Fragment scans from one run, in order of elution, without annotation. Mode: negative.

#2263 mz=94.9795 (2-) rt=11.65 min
76.969 100
94.980 41

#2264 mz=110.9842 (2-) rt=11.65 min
78.958 100
110.984 4

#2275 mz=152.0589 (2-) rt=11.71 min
107.066 100
134.048 73
152.059 73
155.550 3

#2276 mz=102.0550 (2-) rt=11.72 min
54.466 3
55.471 3
70.697 3
73.249 3
76.422 4
76.474 3
76.521 3
76.526 3
77.945 4
83.581 3
83.748 3
84.044 5
87.633 3
87.664 3
91.664 3
102.055 100
107.882 4
109.090 3

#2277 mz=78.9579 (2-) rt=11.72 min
78.958 100

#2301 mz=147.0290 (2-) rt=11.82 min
57.033 16
59.013 5
75.008 7
85.028 57
87.008 95
89.023 5
101.023 2
102.055 2
103.039 13
103.058 14
107.869 2
129.018 22
129.038 10
147.029 100

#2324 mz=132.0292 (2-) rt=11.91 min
71.013 13
72.008 2
88.039 100
114.018 6
115.003 26
132.029 54

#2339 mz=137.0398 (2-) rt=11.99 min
74.023 12
77.255 2
77.317 2
86.361 2
92.046 100
93.034 3
97.725 2
107.881 2
116.072 2
119.016 27
119.029 4
121.787 2
133.277 3
137.040 59
155.447 3
155.460 2

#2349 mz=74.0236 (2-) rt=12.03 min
58.938 1
70.699 1
70.749 1
70.765 1
74.024 100

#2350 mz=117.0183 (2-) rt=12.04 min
62.735 3
70.814 3
70.818 3
73.028 100
73.857 3
73.861 3
77.104 4
77.124 3
77.129 3
77.180 3
77.944 3
80.571 3
80.593 3
84.272 3
84.300 4
84.353 3
92.581 3
96.226 3
97.086 3
117.018 8
121.786 4
133.295 4

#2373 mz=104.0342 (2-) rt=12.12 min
64.416 2
72.008 70
74.024 100
80.032 3
83.643 2
83.709 2
83.715 2
91.916 2
104.034 61
107.878 2

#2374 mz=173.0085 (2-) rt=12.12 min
72.992 4
85.028 25
99.008 3
101.023 8
111.008 100
129.018 18
154.947 9
154.998 20
173.009 26

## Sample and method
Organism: Homo sapiens
Instrument: Thermo Q Exactive HF hybrid Orbitrap
Clinical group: not peanut allergic (tolerant)
Material: feces
Time: infancy
Run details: allergic infant: Tolerant infant; chromatography: HILIC; SeQuant ZIC-pHILIC (150 x 2.1 mm,5um)
Study: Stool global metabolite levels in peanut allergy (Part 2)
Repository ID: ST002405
